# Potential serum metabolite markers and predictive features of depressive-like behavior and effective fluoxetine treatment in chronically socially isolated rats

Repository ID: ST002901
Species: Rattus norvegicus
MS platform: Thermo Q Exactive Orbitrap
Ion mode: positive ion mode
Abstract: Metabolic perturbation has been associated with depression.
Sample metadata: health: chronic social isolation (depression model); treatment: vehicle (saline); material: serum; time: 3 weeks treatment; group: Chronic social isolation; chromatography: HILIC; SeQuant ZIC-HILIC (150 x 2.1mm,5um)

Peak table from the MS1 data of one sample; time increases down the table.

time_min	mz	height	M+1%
11.77	219.0972	7.5e5	-
11.77	512.9654	7.5e5	-
11.77	241.0792	3.8e5	-
11.77	130.0625	2.9e5	-
11.77	107.0602	1.3e5	-
11.77	730.8897	1.3e5	-
11.82	231.1697	1.4e6	-
11.82	365.1043	3.5e5	-
11.82	420.8837	2.2e5	-
11.82	433.0919	1.6e5	-
11.82	624.8461	1.1e5	-
11.82	692.8327	1.1e5	-
11.82	242.9248	8.8e4	-
11.88	874.9490	1.5e6	108
11.88	852.9673	1.4e6	126
11.88	885.9401	1.3e6	105
11.88	61.0398	8.9e5	-
11.88	896.9315	6.4e5	-
11.88	240.0782	3.5e5	-
11.88	217.1041	3.3e5	-
11.88	304.8934	2.6e5	-
11.88	352.8967	2.3e5	-
11.88	372.8806	1.7e5	-
11.88	239.0133	1.7e5	-
11.88	241.0288	8.3e4	-
11.88	273.1666	7.6e4	-
11.88	136.0755	6.1e4	-
11.93	252.0770	1.7e6	-
11.93	274.0589	4.6e5	-
11.93	191.1022	3.4e5	-
11.93	186.1055	3.2e5	-
11.93	235.0659	3.1e5	-
11.93	391.9518	3.1e5	-
11.93	213.0841	2.7e5	-
11.93	83.0678	8.5e4	-
11.99	255.9773	1.0e6	-
11.99	192.0370	5.9e5	-
11.99	83.0575	4.9e5	-
11.99	323.9645	1.9e5	-
11.99	316.9842	8.6e4	-
